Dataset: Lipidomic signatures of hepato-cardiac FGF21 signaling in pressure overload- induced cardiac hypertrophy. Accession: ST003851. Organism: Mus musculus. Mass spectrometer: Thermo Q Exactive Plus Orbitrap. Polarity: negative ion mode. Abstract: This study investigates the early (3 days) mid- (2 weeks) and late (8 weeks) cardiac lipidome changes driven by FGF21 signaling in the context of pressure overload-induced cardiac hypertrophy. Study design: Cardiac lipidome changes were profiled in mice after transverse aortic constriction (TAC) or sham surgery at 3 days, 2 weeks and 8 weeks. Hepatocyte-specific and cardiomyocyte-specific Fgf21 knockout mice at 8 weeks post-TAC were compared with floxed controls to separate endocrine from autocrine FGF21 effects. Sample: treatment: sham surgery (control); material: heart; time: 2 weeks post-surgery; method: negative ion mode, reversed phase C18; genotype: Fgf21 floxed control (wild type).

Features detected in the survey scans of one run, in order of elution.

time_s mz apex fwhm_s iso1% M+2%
1032 324.7953 7.1e4 12 - -
1032 238.8698 6.5e4 24 - -
1033 174.9549 3.9e5 4 - -
1033 183.8969 3.1e5 9 - -
1033 169.8303 1.6e5 10 - -
1033 200.9392 1.5e5 74 - -
1033 251.8853 1.5e5 4 - -
1033 228.9043 7.3e4 59 - -
1033 465.0182 7.2e4 105 - -
1033 257.1759 6.8e4 8 - -
1033 342.8371 6.5e4 8 - -
1033 723.4795 6.5e4 7 - -
1034 341.8580 2.1e5 10 - -
1034 215.0919 1.5e5 9 - -
1034 329.1613 7.9e4 8 - -
1034 231.0870 7.1e4 11 - -
1034 724.4864 7.1e4 3 - -
1034 229.1441 6.5e4 13 - -
1035 340.8601 1.6e5 8 - -
1035 405.2683 1.6e5 5 - -
1035 210.9159 1.2e5 60 - -
1035 341.0045 1.0e5 175 - -
1035 199.0968 7.7e4 11 - -
1036 242.1761 3.9e5 8 - -
1036 322.7982 1.2e5 8 - -
1036 206.9720 8.9e4 106 - -
1036 243.1237 6.5e4 8 - -
1036 175.8651 3.4e5 6 - -
1036 156.8970 2.0e5 8 - -
1036 245.1029 1.3e5 9 - -
1036 332.8273 1.2e5 8 - -
1036 177.8621 6.7e4 6 - -
1036 244.9852 6.7e4 99 - -
1037 187.0966 3.1e5 8 - -
1037 275.1657 2.4e5 8 - -
1037 180.9721 2.0e5 8 - -
1037 314.7665 1.9e5 10 - -
1037 200.8872 1.7e5 8 - -
1037 215.1283 1.0e5 8 - -
1037 273.1348 9.5e4 10 - -
1037 185.8940 9.1e4 8 - -
1037 182.9184 8.6e4 56 - -
1037 157.0494 8.3e4 15 - -
1037 241.1080 7.2e4 5 - -
1037 257.1396 6.9e4 14 - -
1038 174.8279 3.1e5 11 - -
1038 243.8535 1.1e5 10 - -
1038 166.8354 8.6e4 10 - -
1038 186.9979 7.4e4 163 - -
1039 197.9623 3.4e5 4 - -
1039 451.0393 6.8e4 103 - -
1040 287.8468 1.1e5 10 - -
1040 946.8821 7.9e4 3 - -
1041 341.8849 1.3e5 19 - -
1041 229.8042 1.0e5 22 - -
1041 1447.9651 7.8e4 31 78 -
1041 209.8221 1.2e5 22 - -
1041 295.8947 6.5e4 12 - -
1043 159.9745 3.7e5 15 - -
1043 217.9004 2.5e5 21 - -
1043 294.8969 1.3e5 27 - -
1044 160.9727 1.1e5 95 - -
1044 204.9129 6.8e4 4 - -
1046 341.9406 1.1e5 13 - -
1046 268.9858 7.2e4 99 - -
1048 224.8810 2.0e5 2 - -
1048 192.9885 8.0e4 155 - -
1048 279.8720 7.8e4 33 - -
1049 960.8979 1.1e5 4 58 -
1050 185.9103 1.1e5 14 - -
1050 216.9336 6.6e4 12 - -
1050 246.8949 1.5e5 16 - -
1050 353.0048 6.5e4 78 - -
1051 249.8919 1.2e5 36 - -
1051 294.9506 9.3e4 9 - -
1052 220.8725 3.7e5 9 - -
1052 182.9183 7.3e4 6 - -
1052 289.8440 6.6e4 21 - -
1053 174.8279 2.8e5 7 - -
1053 275.1657 1.6e5 6 - -
1053 314.7666 1.5e5 6 - -
1053 341.8580 1.5e5 6 - -
1053 169.8303 1.4e5 5 - -
1053 312.7694 1.4e5 7 - -
1053 166.8354 1.1e5 7 - -
1053 419.0330 7.6e4 61 - -
1053 217.1076 7.1e4 7 - -
1053 332.8274 6.7e4 8 - -
1053 164.8383 3.8e5 6 - -
1053 173.8680 3.3e5 3 - -
1053 242.1761 2.7e5 6 - -
1053 187.0966 2.2e5 6 - -
1053 183.8969 2.0e5 6 - -
1053 175.8651 1.8e5 4 - -
1053 174.8262 1.7e5 7 - -
1053 201.1124 1.5e5 6 - -
1053 241.8564 1.5e5 6 - -
1053 180.9721 1.4e5 5 - -
1053 164.8367 1.4e5 6 - -
1053 340.8601 1.3e5 6 - -
1053 159.0651 1.1e5 6 - -
1053 248.9603 1.1e5 4 - -
1053 156.8970 1.0e5 6 - -
1053 251.8853 9.9e4 6 - -
1053 243.1601 9.8e4 5 - -
1053 185.8940 9.4e4 4 - -
1053 331.8292 8.5e4 8 - -
1053 229.1442 8.2e4 8 - -
1053 186.8456 8.0e4 5 - -
1053 329.1613 7.9e4 5 - -
1053 276.9918 7.3e4 21 - -
1053 322.7983 6.9e4 8 - -
1053 189.0073 6.6e4 8 - -
1054 191.8559 2.5e5 9 - -
1054 193.8528 2.4e5 8 - -
1054 342.8557 1.5e5 6 - -
1054 166.8338 1.4e5 6 - -
1054 173.0444 1.4e5 6 - -
1054 245.1029 1.1e5 7 - -
1054 261.9143 1.0e5 8 - -
1054 243.8535 9.8e4 6 - -
1054 223.9842 9.6e4 6 - -
1054 176.8250 8.6e4 9 - -
1054 194.9879 8.2e4 168 - -
1054 229.9690 7.4e4 4 - -
1055 201.8472 9.0e4 13 - -
1055 325.1808 8.8e4 26 - -
1055 226.8251 6.4e4 23 - -
1061 218.9880 1.1e5 2 - -
1062 246.8949 1.4e5 25 - -
1069 172.8309 1.5e5 8 - -
1069 257.8194 7.7e4 22 - -
1069 181.8365 6.9e4 5 - -
1069 174.8599 6.5e4 12 - -
1069 583.0394 6.4e4 15 - -
1069 218.8769 3.1e5 6 - -
1069 153.8674 2.9e5 59 - -
1069 236.8167 1.1e5 8 - -
1069 180.8585 1.0e5 8 - -
1069 170.8864 8.3e4 6 - -
1069 197.9623 7.7e4 5 - -
1070 234.8197 3.2e5 8 - -
1070 174.8262 1.0e5 6 - -
1070 166.8339 9.2e4 6 - -
1070 178.8578 8.8e4 8 - -
1070 247.8989 6.6e4 38 - -
1071 217.9005 2.3e5 7 - -
1071 245.9032 1.7e5 38 - -
1071 224.8810 1.4e5 8 - -
1071 222.8403 8.2e4 18 - -
1071 216.9336 7.3e4 4 - -
1072 278.8751 6.4e4 44 - -
1075 204.9129 6.9e4 9 - -
1076 443.8240 7.2e4 30 - -
1079 218.9880 1.1e5 2 - -
1083 160.8409 7.0e4 53 - -
1083 319.8176 2.2e5 57 - -
1083 321.8147 2.0e5 60 15 -
1083 261.7753 1.2e5 64 - -
1083 225.7980 7.4e4 45 - -
1083 255.8223 7.3e4 41 - -
1085 164.8383 1.4e5 5 - -
1085 263.7725 1.4e5 53 - -
1089 222.8294 7.2e4 58 - -
1090 1190.0644 1.8e5 3 88 42
1090 162.8380 6.9e4 55 - -
1091 218.9881 1.1e5 17 - -
1091 164.8383 9.1e4 4 - -
1095 164.8383 7.9e4 2 - -
1102 164.8383 7.4e4 5 - -
1103 340.2040 8.0e4 41 - -
1106 234.8197 2.0e5 4 - -
1106 164.8382 1.5e5 5 - -
1113 164.8383 9.2e4 4 - -
1115 164.8382 7.9e4 2 - -
1115 1326.1884 2.7e5 2 109 49
1116 581.5274 9.8e4 67 - -
1117 201.8013 2.3e5 61 - -
1117 193.8148 1.2e5 53 - -
1117 155.8645 2.6e5 69 - -
1117 207.1384 1.3e5 84 - -
1117 609.5585 8.4e4 64 - -
1118 164.8383 1.1e5 4 - -
1118 505.3333 7.2e4 63 - -
1121 459.3277 9.0e4 57 - -
1121 224.8810 8.6e4 6 - -
1124 379.2695 7.4e4 84 - -
1126 164.8384 9.9e4 15 - -
1126 311.1640 6.9e4 39 - -
1127 297.1534 1.8e5 100 - -
1129 339.2007 3.3e5 89 - -
1130 265.1483 7.5e4 44 - -
1131 326.1884 1.1e5 79 - -
1138 187.9410 1.9e5 9 - -
1138 422.3286 1.6e5 6 23 -
1138 450.3598 7.3e4 9 - -
1139 197.8514 2.8e5 2 - -
1139 195.8544 2.5e5 2 - -
1139 217.8778 1.1e5 3 - -
1140 206.9721 1.5e5 4 - -
